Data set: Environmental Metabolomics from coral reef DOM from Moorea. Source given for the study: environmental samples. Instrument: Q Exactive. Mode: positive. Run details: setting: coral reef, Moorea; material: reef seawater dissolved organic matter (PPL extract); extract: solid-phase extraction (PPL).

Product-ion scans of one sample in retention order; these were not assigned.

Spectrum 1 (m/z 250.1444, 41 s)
84.0446 | 20 / 111.0443 | 13 / 126.0552 | 44 / 138.0552 | 79 / 140.0710 | 17 / 144.0659 | 13 / 154.0864 | 19 / 168.0659 | 20 / 176.1071 | 21 / 182.0814 | 16 / 190.1228 | 27 / 200.0918 | 15 / 204.1027 | 15 / 206.1179 | 19 / 218.1020 | 31 / 232.0982 | 26 / 232.1344 | 35 / 250.1444 | 1000

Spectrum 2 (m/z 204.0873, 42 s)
81.0338 | 22 / 84.0447 | 198 / 85.0286 | 32 / 96.0445 | 123 / 97.0287 | 64 / 98.0602 | 116 / 99.0443 | 27 / 109.0286 | 45 / 126.0552 | 458 / 127.0391 | 45 / 130.0504 | 29 / 138.0552 | 1000 / 144.0658 | 414 / 144.1021 | 28 / 145.0500 | 33 / 168.0658 | 140 / 186.0766 | 95 / 204.0863 | 52

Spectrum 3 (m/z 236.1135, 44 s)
84.0447 | 60 / 96.0446 | 29 / 97.0286 | 20 / 98.0603 | 31 / 99.0441 | 18 / 111.0443 | 11 / 117.0548 | 36 / 121.0763 | 11 / 126.0552 | 161 / 130.0866 | 15 / 138.0553 | 279 / 144.0659 | 96 / 159.0656 | 1000 / 168.0659 | 73 / 186.0766 | 62 / 200.1080 | 12 / 204.0872 | 69 / 218.1198 | 26

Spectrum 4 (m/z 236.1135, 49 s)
84.0447 | 52 / 96.0445 | 26 / 97.0287 | 16 / 98.0603 | 22 / 99.0443 | 15 / 109.0290 | 10 / 117.0548 | 37 / 126.0552 | 154 / 138.0552 | 217 / 144.0658 | 87 / 159.0656 | 1000 / 168.0659 | 46 / 186.0764 | 59 / 204.0872 | 43

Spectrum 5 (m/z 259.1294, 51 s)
151.0870 | 14 / 163.0870 | 10 / 170.0815 | 13 / 181.0980 | 5 / 184.0847 | 115 / 185.0926 | 28 / 199.1080 | 10 / 200.1157 | 12 / 208.0849 | 9 / 211.1082 | 10 / 212.0795 | 29 / 213.0875 | 66 / 214.0954 | 7 / 223.1083 | 44 / 226.0952 | 6 / 241.1186 | 13 / 244.1059 | 218 / 259.1292 | 1000

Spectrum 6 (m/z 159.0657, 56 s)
75.0444 | 75 / 81.0338 | 288 / 85.0287 | 1000 / 85.0650 | 80 / 87.0441 | 73 / 97.0286 | 459 / 99.0442 | 685 / 109.0287 | 130 / 111.0443 | 124 / 113.0599 | 193 / 117.0550 | 110 / 127.0397 | 245 / 128.9510 | 146 / 128.9860 | 77 / 141.0551 | 117 / 146.9615 | 111 / 146.9970 | 93 / 159.0657 | 646

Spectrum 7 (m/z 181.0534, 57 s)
85.0287 | 155 / 89.0235 | 83 / 89.0599 | 35 / 99.0443 | 26 / 117.0548 | 1000 / 121.0320 | 234 / 135.0476 | 43 / 139.0866 | 18 / 149.0269 | 36 / 181.0526 | 62

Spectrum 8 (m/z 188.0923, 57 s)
82.0654 | 84 / 83.0494 | 197 / 84.0447 | 698 / 85.0287 | 271 / 86.0603 | 88 / 98.0603 | 54 / 100.0759 | 49 / 110.0603 | 145 / 111.0443 | 514 / 114.0552 | 52 / 126.0552 | 643 / 128.0708 | 1000 / 129.0549 | 99 / 142.0865 | 30 / 146.0815 | 93 / 152.0708 | 69 / 170.0815 | 313 / 188.0920 | 186

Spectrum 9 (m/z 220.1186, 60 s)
82.0654 | 103 / 83.0494 | 215 / 84.0447 | 242 / 85.0287 | 247 / 86.0603 | 89 / 98.0601 | 68 / 110.0602 | 153 / 111.0443 | 626 / 126.0552 | 347 / 128.0708 | 939 / 129.0550 | 101 / 142.0865 | 77 / 146.0816 | 87 / 152.0708 | 118 / 156.0659 | 81 / 170.0815 | 1000 / 188.0919 | 310 / 202.1076 | 66

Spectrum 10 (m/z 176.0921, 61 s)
82.0655 | 71 / 84.0447 | 1000 / 88.0760 | 46 / 98.0603 | 58 / 100.0759 | 119 / 102.0552 | 39 / 106.9923 | 57 / 112.0759 | 51 / 116.0709 | 771 / 118.0864 | 43 / 125.0028 | 109 / 126.0916 | 36 / 127.0756 | 88 / 144.0658 | 515 / 144.1022 | 330 / 158.0816 | 127 / 159.0656 | 121 / 176.0920 | 125

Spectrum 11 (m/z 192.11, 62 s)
99.0443 | 37 / 100.0760 | 24 / 101.0420 | 29 / 104.0710 | 14 / 105.0006 | 18 / 119.0494 | 334 / 119.9938 | 16 / 147.0477 | 1000 / 160.0974 | 15 / 174.0910 | 12

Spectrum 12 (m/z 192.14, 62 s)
99.0442 | 35 / 100.0760 | 21 / 101.0421 | 25 / 104.0710 | 11 / 105.0006 | 14 / 119.0494 | 315 / 119.9939 | 16 / 147.0477 | 1000 / 160.0972 | 14 / 174.0905 | 11 / 192.1386 | 533

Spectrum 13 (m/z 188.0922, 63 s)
82.0654 | 98 / 83.0494 | 295 / 84.0447 | 1000 / 85.0287 | 175 / 86.0603 | 110 / 98.0603 | 64 / 100.0758 | 47 / 110.0602 | 199 / 111.0443 | 525 / 114.0552 | 71 / 126.0552 | 645 / 128.0708 | 736 / 129.0548 | 72 / 142.0864 | 47 / 146.0813 | 138 / 152.0707 | 90 / 170.0815 | 359 / 188.0924 | 287

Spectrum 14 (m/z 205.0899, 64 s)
81.0339 | 68 / 83.0495 | 347 / 85.0289 | 91 / 85.0649 | 43 / 87.0443 | 260 / 95.0494 | 59 / 97.0287 | 92 / 99.0443 | 94 / 109.0285 | 50 / 111.0443 | 1000 / 113.0600 | 325 / 115.0392 | 951 / 115.0756 | 198 / 127.0393 | 80 / 143.0706 | 545 / 159.1181 | 61 / 173.0447 | 43 / 205.0882 | 569

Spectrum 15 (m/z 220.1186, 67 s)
82.0654 | 87 / 83.0494 | 275 / 84.0446 | 568 / 85.0286 | 121 / 86.0603 | 185 / 96.0444 | 55 / 98.0603 | 66 / 110.0603 | 439 / 111.0443 | 528 / 114.0552 | 80 / 126.0552 | 804 / 128.0708 | 987 / 146.0814 | 310 / 152.0710 | 237 / 156.0657 | 124 / 170.0815 | 1000 / 188.0920 | 674 / 202.1071 | 71

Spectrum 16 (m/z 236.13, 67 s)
99.0442 | 17 / 110.0602 | 15 / 111.0442 | 24 / 117.0547 | 39 / 126.0552 | 24 / 128.0711 | 27 / 138.0554 | 27 / 144.0659 | 20 / 159.0656 | 1000 / 168.0658 | 20 / 176.1066 | 23 / 186.0761 | 24 / 190.0862 | 15 / 190.1232 | 18 / 204.0870 | 56 / 218.0833 | 16 / 218.1183 | 55 / 236.1286 | 869

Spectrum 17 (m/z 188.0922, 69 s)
82.0655 | 85 / 83.0494 | 244 / 84.0447 | 1000 / 85.0287 | 153 / 86.0603 | 131 / 96.0445 | 91 / 97.0286 | 64 / 110.0603 | 205 / 111.0443 | 444 / 114.0552 | 74 / 126.0552 | 699 / 128.0709 | 772 / 129.0548 | 103 / 142.0864 | 75 / 146.0814 | 197 / 152.0710 | 143 / 170.0815 | 382 / 188.0922 | 356

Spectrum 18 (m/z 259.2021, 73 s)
84.0446 | 19 / 84.0810 | 44 / 86.0966 | 15 / 95.0493 | 22 / 98.0602 | 24 / 102.0915 | 22 / 112.0759 | 1000 / 116.0710 | 21 / 130.0867 | 73 / 171.1499 | 17 / 172.1339 | 64 / 182.1181 | 17 / 189.1598 | 44 / 199.1096 | 19 / 200.1282 | 43 / 241.1188 | 84 / 241.1918 | 26 / 259.2025 | 953

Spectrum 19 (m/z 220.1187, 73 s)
82.0654 | 80 / 83.0495 | 146 / 84.0447 | 634 / 85.0287 | 82 / 86.0603 | 99 / 97.0285 | 86 / 100.0760 | 110 / 102.0555 | 89 / 110.0603 | 369 / 111.0443 | 370 / 126.0552 | 1000 / 128.0708 | 940 / 146.0814 | 270 / 152.0710 | 201 / 156.0655 | 96 / 170.0816 | 783 / 188.0922 | 700 / 202.1231 | 155

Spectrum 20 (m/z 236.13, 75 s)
97.0286 | 12 / 99.0443 | 19 / 117.0548 | 41 / 126.0554 | 15 / 138.0551 | 17 / 141.0548 | 10 / 159.0656 | 1000 / 162.0922 | 16 / 168.0658 | 11 / 176.1079 | 12 / 190.1219 | 18 / 192.1022 | 12 / 200.1075 | 13 / 218.0826 | 19 / 218.1180 | 51 / 236.1288 | 881

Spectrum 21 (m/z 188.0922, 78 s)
82.0655 | 68 / 83.0494 | 115 / 84.0447 | 394 / 86.0603 | 120 / 96.0446 | 152 / 97.0287 | 53 / 110.0603 | 109 / 111.0443 | 337 / 114.0552 | 244 / 126.0552 | 303 / 128.0709 | 1000 / 129.0550 | 81 / 146.0815 | 398 / 152.0705 | 68 / 156.0658 | 198 / 159.9889 | 66 / 170.0815 | 235 / 188.0920 | 181

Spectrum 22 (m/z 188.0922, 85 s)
82.0291 | 38 / 82.0655 | 35 / 83.0495 | 60 / 84.0447 | 141 / 86.0603 | 150 / 96.0446 | 156 / 98.0603 | 47 / 110.0604 | 52 / 111.0443 | 184 / 114.0552 | 338 / 126.0552 | 108 / 128.0709 | 1000 / 129.0548 | 58 / 146.0815 | 624 / 156.0659 | 315 / 159.9890 | 37 / 170.0816 | 132 / 188.0925 | 133

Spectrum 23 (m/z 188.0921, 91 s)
82.0291 | 40 / 83.0495 | 39 / 84.0447 | 136 / 86.0603 | 168 / 96.0445 | 161 / 98.0602 | 44 / 106.0865 | 31 / 110.0604 | 39 / 111.0443 | 137 / 114.0552 | 389 / 124.0761 | 31 / 126.0552 | 86 / 128.0709 | 1000 / 129.0550 | 53 / 146.0815 | 654 / 156.0659 | 333 / 170.0814 | 89 / 188.0927 | 142

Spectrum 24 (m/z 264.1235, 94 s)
84.0446 | 30 / 109.0287 | 16 / 110.0602 | 16 / 126.0553 | 58 / 127.0394 | 31 / 128.0709 | 22 / 137.0235 | 27 / 138.0553 | 60 / 169.0500 | 29 / 179.0337 | 21 / 202.1226 | 27 / 214.1084 | 18 / 218.1173 | 36 / 220.1342 | 25 / 232.1188 | 19 / 246.1121 | 109 / 246.1503 | 21 / 264.1241 | 1000

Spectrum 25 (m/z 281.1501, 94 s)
97.0285 | 9 / 111.0444 | 8 / 120.0811 | 18 / 122.0714 | 20 / 123.0795 | 55 / 134.0966 | 166 / 161.0965 | 8 / 189.0904 | 11 / 194.1161 | 16 / 219.1133 | 17 / 235.1085 | 22 / 245.0091 | 25 / 245.1290 | 173 / 249.0864 | 13 / 263.1039 | 58 / 263.1395 | 235 / 264.0867 | 14 / 281.1514 | 1000

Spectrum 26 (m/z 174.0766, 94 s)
82.0290 | 29 / 83.0131 | 11 / 85.0287 | 11 / 86.0603 | 150 / 88.0760 | 89 / 96.0446 | 235 / 98.0603 | 37 / 100.0395 | 218 / 114.0552 | 198 / 117.0549 | 28 / 118.0501 | 11 / 124.0392 | 12 / 128.0708 | 1000 / 132.0658 | 869 / 142.0502 | 266 / 156.0658 | 297 / 174.0768 | 146

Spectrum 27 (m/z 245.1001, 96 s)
75.0445 | 14 / 83.0496 | 16 / 84.0811 | 25 / 95.0859 | 15 / 97.0286 | 31 / 100.0761 | 24 / 101.0597 | 13 / 105.0701 | 15 / 111.0440 | 37 / 121.1015 | 13 / 123.0920 | 27 / 128.0708 | 13 / 139.0394 | 12 / 144.0660 | 13 / 153.0548 | 12 / 227.1198 | 13 / 227.1408 | 26 / 245.0992 | 1000

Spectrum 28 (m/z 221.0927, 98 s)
94.0645 | 18 / 97.0287 | 33 / 111.0444 | 25 / 119.0853 | 19 / 122.0708 | 21 / 130.0654 | 180 / 132.0446 | 77 / 157.0767 | 81 / 158.0604 | 344 / 161.0963 | 23 / 171.0847 | 22 / 175.0870 | 1000 / 176.0713 | 23 / 203.0351 | 20 / 203.0840 | 31 / 203.1192 | 45 / 204.0662 | 48 / 221.0939 | 367

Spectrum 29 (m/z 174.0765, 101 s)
82.0289 | 24 / 85.0287 | 24 / 86.0603 | 137 / 88.0760 | 86 / 96.0446 | 222 / 98.0603 | 33 / 100.0395 | 137 / 100.0760 | 33 / 101.0791 | 27 / 114.0552 | 184 / 114.0914 | 19 / 117.0549 | 66 / 128.0709 | 1000 / 132.0658 | 734 / 142.0502 | 194 / 142.0864 | 19 / 156.0659 | 288 / 174.0765 | 128

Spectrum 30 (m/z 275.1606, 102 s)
105.0702 | 16 / 109.0651 | 28 / 112.0760 | 44 / 113.0600 | 32 / 139.0869 | 1000 / 140.0709 | 66 / 154.0867 | 260 / 157.0987 | 28 / 163.0869 | 307 / 181.0976 | 470 / 183.1134 | 90 / 201.1234 | 49 / 215.1398 | 133 / 225.1244 | 50 / 233.1500 | 220 / 243.1351 | 38 / 257.1269 | 27 / 257.1508 | 69

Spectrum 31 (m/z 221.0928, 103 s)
97.0287 | 54 / 111.0443 | 33 / 129.0549 | 19 / 130.0655 | 169 / 132.0447 | 87 / 133.1014 | 22 / 139.0396 | 24 / 157.0766 | 97 / 158.0605 | 359 / 161.0965 | 28 / 165.0910 | 17 / 171.0852 | 17 / 175.0871 | 1000 / 175.1118 | 28 / 203.0819 | 38 / 203.1203 | 73 / 204.0658 | 39 / 221.0944 | 349

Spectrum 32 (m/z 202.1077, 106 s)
75.0445 | 98 / 83.0495 | 108 / 84.0447 | 1000 / 98.0603 | 294 / 99.0442 | 205 / 110.0602 | 124 / 111.0080 | 120 / 111.0442 | 151 / 112.0760 | 92 / 124.0759 | 86 / 125.0601 | 126 / 126.0552 | 949 / 128.0708 | 174 / 140.0708 | 289 / 142.0864 | 262 / 143.0342 | 133 / 170.0816 | 106 / 202.1065 | 267

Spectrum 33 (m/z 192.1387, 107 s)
88.0477 | 6 / 91.0543 | 5 / 100.0758 | 19 / 105.0487 | 9 / 105.0700 | 8 / 106.0517 | 9 / 119.0494 | 273 / 131.0727 | 5 / 132.0113 | 7 / 133.0652 | 21 / 134.0969 | 9 / 146.0966 | 14 / 150.0918 | 5 / 164.1068 | 11 / 174.0914 | 25 / 174.1280 | 14 / 177.1152 | 5 / 192.1387 | 1000

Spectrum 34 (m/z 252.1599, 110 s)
87.0443 | 12 / 97.0285 | 14 / 99.0444 | 12 / 111.0447 | 19 / 139.0980 | 37 / 164.1437 | 18 / 171.0661 | 12 / 185.0452 | 14 / 188.1089 | 12 / 192.1023 | 17 / 206.0822 | 13 / 206.1168 | 22 / 216.1034 | 26 / 234.0794 | 23 / 234.1130 | 371 / 234.1474 | 30 / 235.1092 | 14 / 252.1606 | 1000

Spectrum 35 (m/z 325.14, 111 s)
130.0505 | 65 / 136.0759 | 80 / 140.0710 | 85 / 168.0663 | 49 / 173.0969 | 39 / 202.0867 | 47 / 218.1175 | 41 / 247.1077 | 47 / 261.1220 | 52 / 262.1079 | 77 / 263.1400 | 40 / 279.1330 | 74 / 289.1186 | 189 / 307.0917 | 89 / 307.1295 | 369 / 307.1685 | 48 / 308.1161 | 106 / 325.1410 | 1000

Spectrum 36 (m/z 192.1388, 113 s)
86.0606 | 5 / 91.0547 | 8 / 100.0760 | 21 / 105.0704 | 5 / 119.0495 | 250 / 128.1074 | 7 / 132.0121 | 8 / 133.0651 | 15 / 134.0968 | 13 / 146.0965 | 10 / 149.0474 | 6 / 150.0920 | 6 / 164.1076 | 6 / 174.0919 | 33 / 174.1280 | 21 / 177.1152 | 6 / 192.1389 | 1000

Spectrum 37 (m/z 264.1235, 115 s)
84.0447 | 27 / 111.0444 | 11 / 126.0554 | 58 / 128.0710 | 13 / 140.0711 | 11 / 154.0507 | 14 / 160.1127 | 29 / 182.0815 | 18 / 190.0875 | 11 / 196.0611 | 14 / 214.1077 | 14 / 218.1180 | 45 / 220.1346 | 15 / 222.1124 | 12 / 232.1187 | 14 / 246.1124 | 133 / 246.1523 | 16 / 264.1241 | 1000

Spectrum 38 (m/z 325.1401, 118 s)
105.0703 | 69 / 122.0969 | 49 / 130.0502 | 108 / 136.0761 | 113 / 140.0707 | 40 / 202.0867 | 36 / 247.1091 | 35 / 261.1233 | 44 / 262.1082 | 62 / 279.1340 | 86 / 280.1148 | 48 / 289.1180 | 213 / 290.1032 | 45 / 307.0920 | 59 / 307.1290 | 385 / 307.1674 | 36 / 308.1118 | 95 / 325.1408 | 1000

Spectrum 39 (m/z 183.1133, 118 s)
90.9479 | 39 / 95.0606 | 44 / 98.0603 | 180 / 109.0650 | 28 / 110.0603 | 26 / 113.9640 | 144 / 119.0165 | 93 / 121.0763 | 86 / 123.0446 | 32 / 123.0809 | 42 / 124.0760 | 235 / 131.9746 | 55 / 137.0603 | 25 / 137.1075 | 160 / 141.9591 | 61 / 159.9697 | 52 / 165.1028 | 1000 / 183.1133 | 674

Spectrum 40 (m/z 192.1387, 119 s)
91.0546 | 20 / 99.0442 | 6 / 100.0759 | 15 / 119.0495 | 222 / 128.1075 | 13 / 146.0967 | 23 / 148.0760 | 6 / 150.0914 | 7 / 164.1076 | 5 / 174.0919 | 31 / 174.1282 | 55 / 192.1388 | 1000

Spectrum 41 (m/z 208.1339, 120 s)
79.0546 | 12 / 84.9600 | 18 / 99.0444 | 9 / 103.0545 | 126 / 107.0494 | 98 / 127.0392 | 7 / 131.0495 | 312 / 149.0601 | 102 / 162.0917 | 6 / 164.0709 | 6 / 190.0863 | 14 / 190.1225 | 8 / 208.1339 | 1000

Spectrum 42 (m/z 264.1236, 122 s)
84.0447 | 18 / 98.0602 | 16 / 111.0443 | 17 / 112.0760 | 16 / 126.0553 | 44 / 140.0709 | 52 / 155.0709 | 21 / 160.1125 | 25 / 182.0819 | 20 / 214.1081 | 30 / 218.1184 | 49 / 220.1328 | 14 / 222.1117 | 16 / 228.1035 | 16 / 232.1160 | 13 / 246.1126 | 121 / 246.1493 | 14 / 264.1240 | 1000

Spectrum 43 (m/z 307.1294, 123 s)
84.0448 | 68 / 85.0288 | 35 / 105.0703 | 29 / 126.0554 | 50 / 130.0502 | 256 / 136.0761 | 243 / 168.0663 | 35 / 202.0869 | 97 / 219.1138 | 36 / 245.1297 | 68 / 247.1085 | 39 / 261.1232 | 52 / 263.1396 | 38 / 271.1094 | 38 / 289.1188 | 193 / 289.1543 | 65 / 290.1037 | 27 / 307.1305 | 1000

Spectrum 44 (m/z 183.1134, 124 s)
90.9480 | 15 / 95.0496 | 12 / 95.0606 | 52 / 95.0858 | 11 / 98.0604 | 36 / 109.0764 | 14 / 113.9640 | 46 / 121.0763 | 81 / 123.0444 | 13 / 123.0808 | 14 / 124.0762 | 33 / 131.9746 | 21 / 137.1076 | 149 / 141.9590 | 15 / 159.9696 | 17 / 165.1027 | 1000 / 183.1133 | 579

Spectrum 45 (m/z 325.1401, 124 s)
105.0702 | 76 / 122.0969 | 65 / 130.0502 | 180 / 136.0762 | 177 / 202.0866 | 77 / 247.1098 | 67 / 261.1230 | 64 / 262.1067 | 50 / 263.1393 | 44 / 279.0972 | 39 / 279.1345 | 74 / 289.1178 | 111 / 290.1009 | 65 / 293.1141 | 47 / 307.0915 | 49 / 307.1286 | 371 / 308.1143 | 94 / 325.1411 | 1000

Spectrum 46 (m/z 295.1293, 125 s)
105.0703 | 41 / 119.0860 | 34 / 138.0917 | 67 / 140.0709 | 42 / 148.1124 | 48 / 232.0976 | 36 / 233.1302 | 72 / 235.1073 | 35 / 249.1254 | 71 / 251.1378 | 56 / 259.1080 | 77 / 260.0932 | 34 / 263.1038 | 68 / 277.0829 | 36 / 277.1189 | 250 / 277.1548 | 59 / 278.1035 | 88 / 295.1299 | 1000

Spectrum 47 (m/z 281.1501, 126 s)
122.0726 | 7 / 123.0798 | 11 / 124.0771 | 6 / 136.0761 | 27 / 150.0555 | 31 / 177.1030 | 11 / 205.0988 | 6 / 221.1313 | 9 / 235.1107 | 9 / 235.1453 | 10 / 236.0921 | 8 / 245.1291 | 265 / 253.1011 | 6 / 263.1045 | 22 / 263.1393 | 222 / 264.0865 | 8 / 264.1228 | 15 / 281.1500 | 1000

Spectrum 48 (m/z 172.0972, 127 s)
83.0496 | 28 / 84.0811 | 21 / 85.0651 | 120 / 94.0653 | 20 / 95.0494 | 80 / 96.0447 | 711 / 98.0604 | 79 / 110.0604 | 85 / 112.0760 | 172 / 113.0600 | 554 / 128.0710 | 28 / 130.0867 | 47 / 130.9667 | 29 / 131.0706 | 40 / 140.0711 | 20 / 148.9777 | 45 / 154.0867 | 314 / 172.0974 | 1000

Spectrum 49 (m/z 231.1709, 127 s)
83.0496 | 35 / 86.0967 | 1000 / 88.0396 | 56 / 90.0552 | 65 / 91.0544 | 32 / 93.0701 | 27 / 109.0652 | 20 / 111.0441 | 22 / 114.0917 | 46 / 118.0867 | 25 / 119.0494 | 25 / 120.0526 | 28 / 125.0963 | 32 / 145.0976 | 25 / 185.1654 | 20 / 214.0941 | 41 / 214.1440 | 42 / 231.1708 | 744

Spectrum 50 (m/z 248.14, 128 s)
89.0713 | 34 / 111.0683 | 13 / 112.0760 | 47 / 157.0500 | 12 / 160.0762 | 1000 / 167.0707 | 13 / 177.1030 | 29 / 185.0811 | 29 / 198.1129 | 15 / 201.1029 | 50 / 202.0871 | 20 / 213.0765 | 12 / 216.0871 | 25 / 219.1132 | 41 / 230.1155 | 21 / 230.1535 | 19 / 231.0870 | 13 / 231.1139 | 38

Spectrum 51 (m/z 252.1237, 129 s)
148.0761 | 14 / 160.0761 | 14 / 162.0915 | 22 / 164.1435 | 19 / 174.0916 | 14 / 178.0868 | 29 / 188.1075 | 28 / 190.1232 | 13 / 206.0824 | 37 / 206.1180 | 42 / 207.1140 | 14 / 216.1031 | 28 / 220.0976 | 13 / 234.0753 | 34 / 234.1132 | 1000 / 234.1512 | 29 / 235.1104 | 13 / 252.1238 | 391

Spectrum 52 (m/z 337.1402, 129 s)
83.0495 | 28 / 101.0599 | 44 / 111.0441 | 58 / 176.0927 | 52 / 177.0936 | 43 / 216.1226 | 81 / 273.1219 | 29 / 275.1393 | 64 / 277.1181 | 30 / 291.0972 | 43 / 291.1345 | 47 / 301.1185 | 94 / 305.1137 | 47 / 319.0922 | 53 / 319.1298 | 265 / 319.1685 | 36 / 320.1167 | 54 / 337.1404 | 1000

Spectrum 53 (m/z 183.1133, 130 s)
84.0448 | 21 / 90.9480 | 20 / 95.0496 | 20 / 95.0606 | 46 / 113.9640 | 72 / 121.0764 | 87 / 123.0813 | 27 / 123.0921 | 38 / 124.0761 | 36 / 131.9746 | 27 / 137.0605 | 21 / 137.0968 | 24 / 137.1075 | 152 / 141.9591 | 27 / 151.0869 | 26 / 159.9699 | 24 / 165.1028 | 1000 / 183.1133 | 701

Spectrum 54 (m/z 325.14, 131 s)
81.0340 | 62 / 105.0704 | 56 / 122.0968 | 37 / 163.0427 | 35 / 247.1103 | 51 / 261.1233 | 58 / 262.1083 | 57 / 263.1401 | 56 / 275.1031 | 79 / 279.1346 | 104 / 280.1201 | 42 / 289.1186 | 125 / 290.1038 | 35 / 293.1144 | 49 / 307.0908 | 67 / 307.1289 | 419 / 308.1135 | 97 / 325.1411 | 1000

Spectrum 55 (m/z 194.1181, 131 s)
80.0499 | 30 / 102.0553 | 17 / 103.0545 | 26 / 107.0494 | 27 / 124.0396 | 14 / 131.0494 | 34 / 133.0890 | 15 / 134.0970 | 18 / 135.0444 | 107 / 136.0762 | 13 / 148.1125 | 582 / 149.0607 | 14 / 162.0917 | 27 / 166.0863 | 16 / 176.0717 | 16 / 176.1075 | 337 / 176.1431 | 40 / 194.1183 | 1000

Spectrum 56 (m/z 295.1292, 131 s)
109.0654 | 28 / 138.0918 | 32 / 140.0711 | 30 / 148.1124 | 52 / 206.1186 | 28 / 231.1135 | 39 / 232.0972 | 39 / 233.1295 | 96 / 235.1086 | 43 / 249.1243 | 82 / 250.1084 | 29 / 251.1395 | 44 / 259.1084 | 63 / 263.1036 | 72 / 277.1188 | 313 / 277.1548 | 65 / 278.1018 | 57 / 295.1300 | 1000

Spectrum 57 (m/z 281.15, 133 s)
121.0652 | 14 / 124.0759 | 18 / 136.0764 | 16 / 150.0555 | 15 / 177.1031 | 36 / 182.0811 | 16 / 190.0872 | 16 / 192.1026 | 15 / 207.1142 | 34 / 235.1103 | 23 / 235.1459 | 24 / 245.1298 | 108 / 253.0989 | 16 / 263.1044 | 44 / 263.1398 | 178 / 264.0878 | 14 / 264.1205 | 18 / 281.1511 | 1000

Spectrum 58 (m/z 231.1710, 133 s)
83.0495 | 40 / 86.0967 | 181 / 88.0396 | 85 / 90.0552 | 97 / 91.0545 | 15 / 97.0652 | 17 / 111.0445 | 15 / 114.0917 | 46 / 119.0494 | 31 / 120.0529 | 38 / 128.0710 | 16 / 140.0706 | 18 / 145.0975 | 24 / 196.1334 | 28 / 213.1605 | 15 / 214.0951 | 62 / 214.1439 | 57 / 231.1710 | 1000

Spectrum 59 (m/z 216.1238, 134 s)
85.0653 | 79 / 97.0649 | 59 / 98.0603 | 732 / 112.0760 | 84 / 113.0600 | 317 / 124.0761 | 184 / 125.0601 | 217 / 139.0754 | 52 / 140.0709 | 575 / 142.0866 | 178 / 152.0707 | 56 / 154.1232 | 91 / 156.0662 | 70 / 156.1023 | 317 / 166.0867 | 156 / 172.0976 | 120 / 184.0973 | 206 / 216.1236 | 1000

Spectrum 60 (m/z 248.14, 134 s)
89.0713 | 37 / 112.0759 | 53 / 113.0603 | 15 / 130.0866 | 17 / 160.0762 | 1000 / 167.0701 | 15 / 177.1030 | 22 / 185.0813 | 57 / 198.1128 | 18 / 201.1026 | 50 / 202.0867 | 22 / 213.0768 | 21 / 216.1213 | 17 / 219.1135 | 35 / 230.1191 | 18 / 230.1525 | 25 / 231.0869 | 18 / 231.1140 | 42

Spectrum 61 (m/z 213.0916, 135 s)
91.0545 | 411 / 93.0704 | 28 / 95.0494 | 64 / 107.0493 | 59 / 107.0857 | 49 / 119.0495 | 1000 / 120.0573 | 43 / 135.0809 | 29 / 149.0965 | 41 / 153.0550 | 45 / 167.0710 | 42 / 167.0862 | 58 / 168.1024 | 32 / 177.0697 | 35 / 177.0917 | 36 / 195.0811 | 81 / 195.1014 | 39 / 213.0920 | 216

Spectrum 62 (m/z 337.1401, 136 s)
107.0492 | 28 / 205.0984 | 26 / 231.0971 | 31 / 259.1094 | 27 / 273.1243 | 50 / 275.1396 | 47 / 277.1190 | 34 / 277.1555 | 25 / 287.1021 | 37 / 291.1342 | 48 / 293.1503 | 27 / 301.1183 | 117 / 305.1142 | 65 / 319.0917 | 26 / 319.1292 | 291 / 319.1667 | 33 / 320.1166 | 36 / 337.1403 | 1000

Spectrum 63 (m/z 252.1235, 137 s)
101.0599 | 13 / 102.0551 | 14 / 111.0440 | 15 / 147.0638 | 16 / 160.0764 | 15 / 188.1072 | 27 / 190.1227 | 18 / 192.1007 | 20 / 193.0729 | 19 / 206.0810 | 19 / 206.1181 | 46 / 216.1028 | 44 / 220.0964 | 18 / 234.0755 | 34 / 234.1131 | 1000 / 234.1513 | 28 / 235.1093 | 16 / 252.1238 | 369

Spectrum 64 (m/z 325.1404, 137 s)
81.0339 | 105 / 124.0757 | 38 / 163.0427 | 71 / 176.1078 | 34 / 231.1141 | 71 / 247.1105 | 62 / 261.1252 | 73 / 262.1078 | 44 / 263.1406 | 54 / 275.1031 | 115 / 279.1342 | 84 / 289.1185 | 115 / 290.1042 | 41 / 293.1135 | 54 / 307.0918 | 40 / 307.1292 | 555 / 308.1147 | 91 / 325.1407 | 1000

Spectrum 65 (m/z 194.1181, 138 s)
80.0498 | 30 / 106.0657 | 10 / 124.0400 | 24 / 124.0512 | 53 / 134.0604 | 9 / 134.0966 | 19 / 135.0444 | 102 / 136.0762 | 41 / 137.0839 | 23 / 138.0918 | 9 / 148.0757 | 15 / 148.1124 | 110 / 162.0918 | 58 / 166.0866 | 44 / 176.0723 | 27 / 176.1075 | 427 / 176.1428 | 62 / 194.1181 | 1000

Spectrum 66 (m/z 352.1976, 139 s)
83.0495 | 129 / 85.0287 | 345 / 88.0760 | 100 / 97.0650 | 204 / 98.0604 | 81 / 101.0600 | 80 / 111.0442 | 79 / 112.0759 | 104 / 113.0598 | 60 / 125.0600 | 113 / 143.0706 | 265 / 160.0972 | 175 / 174.1130 | 1000 / 192.1238 | 82 / 320.1708 | 56 / 334.1343 | 119 / 334.1857 | 183 / 335.1245 | 80

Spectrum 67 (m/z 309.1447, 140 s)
104.0707 | 31 / 147.0928 | 22 / 232.0988 | 24 / 245.1275 | 33 / 246.1135 | 31 / 247.1448 | 27 / 249.1250 | 42 / 263.1028 | 27 / 263.1398 | 43 / 264.1240 | 18 / 265.1559 | 18 / 273.1229 | 59 / 277.1189 | 34 / 291.0989 | 65 / 291.1346 | 329 / 292.0837 | 24 / 292.1213 | 41 / 309.1458 | 1000

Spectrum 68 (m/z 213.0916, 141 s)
91.0545 | 411 / 93.0701 | 15 / 95.0494 | 45 / 107.0494 | 59 / 107.0859 | 19 / 119.0495 | 1000 / 120.0573 | 42 / 121.0288 | 17 / 124.0762 | 24 / 135.0804 | 15 / 149.0964 | 15 / 167.0708 | 17 / 167.0860 | 60 / 177.0704 | 29 / 177.0910 | 16 / 195.0811 | 67 / 195.1012 | 14 / 213.0915 | 226

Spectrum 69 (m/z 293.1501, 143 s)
85.0290 | 17 / 101.0599 | 14 / 107.0495 | 14 / 108.0811 | 31 / 116.0710 | 14 / 125.0602 | 16 / 135.0918 | 22 / 136.0762 | 32 / 142.0870 | 13 / 152.0708 | 20 / 154.0872 | 17 / 184.0974 | 23 / 187.1093 | 16 / 247.1458 | 26 / 263.1398 | 34 / 275.1042 | 27 / 275.1394 | 63 / 293.1503 | 1000

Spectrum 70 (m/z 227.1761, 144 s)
79.0546 | 16 / 96.0810 | 191 / 97.0650 | 8 / 113.1076 | 35 / 114.0916 | 133 / 115.0756 | 9 / 209.1654 | 231 / 227.1760 | 1000

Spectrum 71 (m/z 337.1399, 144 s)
107.0494 | 40 / 116.0709 | 44 / 171.0785 | 27 / 196.0613 | 30 / 231.0980 | 65 / 273.1248 | 43 / 274.1074 | 27 / 275.1396 | 42 / 277.1187 | 32 / 291.1339 | 62 / 293.1504 | 49 / 301.1178 | 91 / 305.1143 | 40 / 319.0918 | 50 / 319.1295 | 309 / 319.1660 | 42 / 320.1159 | 70 / 337.1404 | 1000

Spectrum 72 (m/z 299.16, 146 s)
136.0623 | 20 / 197.0926 | 297 / 209.1298 | 25 / 211.0722 | 14 / 236.0922 | 15 / 239.1405 | 14 / 240.1474 | 144 / 241.0826 | 125 / 253.1202 | 36 / 253.1564 | 18 / 254.0998 | 15 / 264.0879 | 16 / 281.1142 | 35 / 281.1499 | 32 / 282.0975 | 31 / 282.1339 | 14 / 284.1372 | 109 / 299.1609 | 1000

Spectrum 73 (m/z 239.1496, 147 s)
82.0655 | 19 / 83.0495 | 34 / 87.0444 | 12 / 89.0600 | 1000 / 107.0706 | 23 / 114.0666 | 20 / 126.0918 | 31 / 133.0863 | 475 / 144.0376 | 14 / 151.0765 | 16 / 151.0969 | 36 / 177.1131 | 48 / 195.1239 | 22 / 207.1140 | 10 / 221.1013 | 12 / 221.1294 | 48

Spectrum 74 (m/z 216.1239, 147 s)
82.0655 | 138 / 83.0495 | 113 / 84.0447 | 48 / 97.0650 | 60 / 98.0603 | 123 / 100.0760 | 438 / 110.0604 | 685 / 124.0761 | 135 / 125.0601 | 573 / 126.0554 | 46 / 128.0709 | 39 / 140.0709 | 105 / 142.0867 | 1000 / 152.0710 | 717 / 156.0658 | 41 / 181.0863 | 39 / 184.0974 | 129 / 216.1225 | 231
